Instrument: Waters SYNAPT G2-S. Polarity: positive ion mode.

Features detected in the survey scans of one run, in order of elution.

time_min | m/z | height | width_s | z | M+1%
0.39 | 793.5365 | 4.4e2 | 45 | - | -
0.53 | 246.1822 | 5.6e2 | 44 | - | -
0.53 | 748.5509 | 5.5e2 | 49 | - | -
0.53 | 822.7505 | 5.3e2 | 57 | - | -
0.53 | 405.2236 | 5.0e2 | 53 | - | -
0.53 | 349.1773 | 4.6e2 | 25 | - | -
0.53 | 839.6618 | 3.7e2 | 25 | - | -
0.53 | 577.1234 | 3.1e2 | 20 | - | -
0.59 | 307.2016 | 6.3e2 | 57 | - | -
0.59 | 835.5996 | 5.0e2 | 34 | - | -
0.59 | 459.3035 | 4.9e2 | 29 | - | -
0.59 | 343.2952 | 4.4e2 | 49 | - | -
0.59 | 498.2367 | 4.3e2 | 37 | - | -
0.64 | 665.4255 | 6.3e2 | 44 | - | -
0.64 | 342.0168 | 5.5e2 | 41 | - | -
0.64 | 283.0489 | 4.5e2 | 32 | - | -
0.64 | 564.3576 | 4.4e2 | 25 | - | -
0.64 | 226.1441 | 4.0e2 | 20 | - | -
0.64 | 552.5056 | 3.3e2 | 20 | - | -
0.73 | 762.2048 | 1.3e3 | 45 | - | -
0.73 | 752.2287 | 9.3e2 | 53 | - | -
0.73 | 787.5873 | 6.2e2 | 32 | - | -
0.73 | 381.1112 | 4.7e2 | 49 | - | -
0.73 | 838.6120 | 4.3e2 | 24 | - | -
0.73 | 746.5598 | 3.6e2 | 36 | - | -
0.73 | 825.5588 | 3.2e2 | 36 | - | -
0.78 | 817.6510 | 1.2e3 | 53 | - | -
0.78 | 731.1235 | 8.0e2 | 49 | 1 | 55
0.78 | 287.7799 | 6.2e2 | 49 | - | -
0.78 | 270.3151 | 5.0e2 | 34 | - | -
0.78 | 476.3061 | 4.5e2 | 22 | - | -
0.78 | 773.5684 | 4.4e2 | 34 | - | -
0.78 | 470.5784 | 4.4e2 | 25 | - | -
0.78 | 301.0739 | 4.0e2 | 53 | - | -
0.78 | 552.6304 | 3.3e2 | 34 | - | -
0.86 | 780.1390 | 1.5e3 | 29 | - | -
0.86 | 323.1949 | 7.4e2 | 49 | - | -
0.86 | 504.1065 | 7.0e2 | 41 | - | -
0.86 | 830.6776 | 5.4e2 | 45 | - | -
0.86 | 804.6412 | 5.2e2 | 22 | - | -
0.86 | 308.2163 | 4.9e2 | 37 | - | -
0.86 | 193.1444 | 4.8e2 | 41 | - | -
0.86 | 509.4559 | 4.3e2 | 49 | - | -
0.86 | 790.5965 | 3.8e2 | 41 | - | -
0.92 | 843.6812 | 1.6e3 | 34 | - | -
0.92 | 815.6597 | 6.9e2 | 25 | - | -
0.92 | 577.3662 | 6.5e2 | 24 | - | -
0.92 | 428.3709 | 4.0e2 | 25 | - | -
0.92 | 485.2998 | 3.6e2 | 29 | - | -
0.92 | 348.1826 | 3.5e2 | 20 | - | -
0.92 | 414.2684 | 3.4e2 | 32 | - | -
1.00 | 841.6706 | 8.9e2 | 36 | - | -
1.00 | 786.6067 | 7.2e2 | 24 | - | -
1.00 | 246.1233 | 6.4e2 | 29 | - | -
1.00 | 347.3125 | 5.5e2 | 54 | - | -
1.00 | 116.8911 | 4.9e2 | 41 | - | -
1.00 | 734.5278 | 4.7e2 | 45 | - | -
1.06 | 780.1600 | 8.9e2 | 29 | - | -
1.06 | 262.7572 | 7.0e2 | 54 | - | -
1.12 | 814.6218 | 9.8e2 | 45 | - | -
1.12 | 818.6614 | 6.3e2 | 20 | - | -
1.12 | 240.8651 | 6.2e2 | 25 | - | -
1.12 | 837.6004 | 5.8e2 | 25 | - | -
1.35 | 159.1167 | 4.8e3 | 26 | - | -
1.62 | 302.2682 | 3.3e3 | 17 | - | -
1.91 | 463.2972 | 5.6e3 | 25 | - | -
1.99 | 594.2829 | 6.7e3 | 17 | - | -
2.06 | 335.2356 | 4.6e3 | 25 | - | -
2.06 | 126.0221 | 3.8e3 | 80 | - | -
2.06 | 644.3752 | 3.3e3 | 38 | - | -
2.06 | 167.1178 | 3.0e3 | 42 | - | -
2.06 | 122.0239 | 2.6e3 | 30 | - | -
2.12 | 721.5036 | 5.5e3 | 89 | 1 | 66
2.12 | 664.4534 | 2.5e3 | 77 | - | -
2.20 | 389.1726 | 5.0e3 | 30 | - | -
2.20 | 637.3035 | 5.0e3 | 26 | - | -
2.20 | 430.2426 | 2.1e3 | 59 | - | -
2.20 | 675.2599 | 2.0e3 | 22 | - | -
2.26 | 374.2373 | 6.6e3 | 30 | - | -
2.26 | 313.2343 | 5.3e3 | 30 | - | -
2.26 | 419.2598 | 5.2e3 | 30 | - | -
2.26 | 195.1222 | 4.8e3 | 37 | - | -
2.26 | 517.3311 | 3.1e3 | 77 | - | -
2.26 | 431.2756 | 2.9e3 | 25 | - | -
2.26 | 701.4055 | 2.9e3 | 42 | - | -
2.26 | 402.2906 | 2.8e3 | 37 | - | -
2.26 | 376.2575 | 2.7e3 | 30 | - | -
2.26 | 375.2342 | 2.7e3 | 21 | - | -
2.26 | 344.2261 | 2.4e3 | 30 | - | -
2.26 | 336.2816 | 2.1e3 | 17 | - | -
2.26 | 849.5046 | 2.0e3 | 30 | - | -
2.26 | 387.2488 | 2.0e3 | 21 | - | -
2.34 | 547.3303 | 7.3e3 | 21 | - | -
2.34 | 569.3117 | 7.1e3 | 21 | - | -
2.34 | 630.4762 | 3.7e3 | 26 | - | -
2.34 | 512.3845 | 2.4e3 | 33 | - | -
2.34 | 485.3554 | 2.4e3 | 26 | - | -
2.34 | 535.3231 | 2.4e3 | 17 | - | -
2.34 | 783.4869 | 2.2e3 | 30 | - | -
2.34 | 486.3882 | 2.0e3 | 30 | - | -
2.34 | 640.3941 | 1.9e3 | 37 | - | -
2.34 | 447.2691 | 1.9e3 | 25 | - | -
2.34 | 490.3419 | 1.8e3 | 35 | - | -
2.34 | 737.4486 | 1.7e3 | 22 | - | -
2.34 | 454.3744 | 1.7e3 | 25 | - | -
2.34 | 316.2108 | 1.6e3 | 26 | - | -
2.34 | 356.0696 | 1.4e3 | 47 | - | -
2.34 | 237.1345 | 1.3e3 | 25 | - | -
2.40 | 232.0828 | 3.5e3 | 42 | - | -
2.40 | 706.5191 | 2.4e3 | 33 | - | -
2.40 | 389.2288 | 2.3e3 | 33 | - | -
2.40 | 824.5379 | 2.0e3 | 68 | - | -
2.40 | 478.2849 | 1.9e3 | 21 | - | -
2.40 | 831.4955 | 1.8e3 | 30 | - | -
2.40 | 434.2349 | 1.7e3 | 33 | - | -
2.40 | 790.5469 | 1.5e3 | 17 | - | -
2.40 | 667.4026 | 1.3e3 | 16 | - | -
2.40 | 499.1506 | 1.2e3 | 35 | - | -
2.49 | 836.5936 | 6.5e3 | 35 | 1 | 43
2.49 | 828.5080 | 5.6e3 | 17 | - | -
2.49 | 389.1844 | 4.0e3 | 43 | - | -
2.49 | 848.5410 | 3.3e3 | 59 | - | -
2.49 | 431.2398 | 3.0e3 | 77 | - | -
2.49 | 724.0983 | 2.9e3 | 59 | - | -
2.49 | 475.2648 | 2.7e3 | 59 | - | -
2.49 | 652.1639 | 2.6e3 | 63 | - | -
2.49 | 367.1940 | 2.2e3 | 25 | - | -
2.49 | 634.1937 | 2.1e3 | 73 | - | -
2.49 | 710.1206 | 1.9e3 | 51 | - | -
2.49 | 500.3770 | 1.8e3 | 21 | - | -
2.49 | 522.3118 | 1.5e3 | 17 | - | -
2.49 | 825.5542 | 1.5e3 | 33 | - | -
2.49 | 112.8957 | 1.4e3 | 26 | - | -
2.55 | 848.5553 | 3.2e3 | 59 | 1 | 51
2.55 | 708.1250 | 2.9e3 | 47 | - | -
2.55 | 359.1736 | 2.9e3 | 47 | - | -
2.55 | 303.1084 | 2.9e3 | 38 | - | -
2.55 | 381.1577 | 2.8e3 | 21 | - | -
2.55 | 793.5555 | 2.7e3 | 42 | - | -
2.55 | 284.1137 | 2.6e3 | 42 | - | -
2.55 | 665.4463 | 2.5e3 | 47 | - | -
2.55 | 341.1828 | 2.4e3 | 42 | - | -
2.55 | 706.1297 | 2.2e3 | 30 | - | -
2.55 | 816.4920 | 2.1e3 | 51 | - | -
2.55 | 613.1808 | 2.0e3 | 144 | - | -
2.55 | 769.5485 | 2.0e3 | 54 | - | -
2.55 | 319.1932 | 1.9e3 | 35 | - | -
2.55 | 325.2107 | 1.9e3 | 35 | - | -
2.55 | 537.1639 | 1.8e3 | 174 | - | -
2.55 | 751.1184 | 1.8e3 | 33 | - | -
2.61 | 514.5322 | 3.3e3 | 283 | - | -
2.61 | 122.0714 | 3.3e3 | 35 | - | -
2.61 | 472.3405 | 2.3e3 | 33 | - | -
2.61 | 780.1494 | 1.8e3 | 47 | - | -
2.61 | 631.1114 | 1.3e3 | 30 | - | -
2.69 | 139.0979 | 5.4e3 | 30 | - | -
2.69 | 271.9382 | 1.6e3 | 16 | - | -
2.75 | 842.5062 | 7.4e3 | 59 | - | -
2.75 | 482.2866 | 4.4e3 | 47 | - | -
2.75 | 413.2650 | 3.5e3 | 52 | - | -
2.75 | 227.1428 | 3.4e3 | 42 | - | -
2.75 | 803.5346 | 3.0e3 | 47 | - | -
2.75 | 785.4486 | 2.9e3 | 59 | - | -
2.75 | 521.2704 | 2.8e3 | 30 | - | -
2.75 | 533.3388 | 2.8e3 | 47 | - | -
2.75 | 707.1257 | 1.7e3 | 38 | - | -
2.75 | 484.2473 | 1.6e3 | 21 | - | -
2.75 | 826.5414 | 1.4e3 | 59 | - | -
2.75 | 285.3332 | 1.0e3 | 51 | - | -
2.84 | 209.1321 | 5.3e3 | 30 | - | -
2.84 | 429.2387 | 4.3e3 | 51 | - | -
2.84 | 574.3489 | 3.7e3 | 21 | - | -
2.84 | 770.5050 | 3.7e3 | 33 | - | -
2.84 | 577.3634 | 3.3e3 | 25 | - | -
2.84 | 518.2312 | 3.1e3 | 33 | - | -
2.84 | 502.2574 | 3.1e3 | 59 | - | -
2.84 | 648.3848 | 3.0e3 | 42 | - | -
2.84 | 790.5361 | 2.9e3 | 21 | - | -
2.84 | 755.5334 | 2.5e3 | 42 | - | -
2.84 | 768.4914 | 2.1e3 | 47 | - | -
2.84 | 352.1569 | 1.6e3 | 22 | - | -
2.84 | 420.2193 | 1.4e3 | 21 | - | -
2.84 | 282.1194 | 1.4e3 | 17 | - | -
2.84 | 324.3254 | 1.3e3 | 119 | - | -
2.90 | 398.3251 | 5.9e3 | 25 | - | -
2.90 | 465.2645 | 4.7e3 | 42 | - | -
2.90 | 666.1398 | 4.4e3 | 38 | - | -
2.90 | 650.1658 | 4.3e3 | 63 | - | -
2.90 | 802.4750 | 3.5e3 | 21 | - | -
2.90 | 465.2845 | 3.4e3 | 42 | - | -
2.90 | 612.3059 | 3.4e3 | 33 | - | -
2.90 | 799.5256 | 2.8e3 | 64 | - | -
2.90 | 668.1382 | 2.7e3 | 77 | - | -
2.90 | 740.5189 | 2.5e3 | 56 | - | -
2.90 | 824.5604 | 2.4e3 | 42 | - | -
2.90 | 835.5890 | 2.2e3 | 38 | - | -
2.90 | 677.1843 | 2.1e3 | 84 | - | -
2.90 | 572.3724 | 2.0e3 | 25 | - | -
2.90 | 740.0715 | 1.8e3 | 30 | - | -
2.90 | 515.5358 | 1.5e3 | 249 | - | -
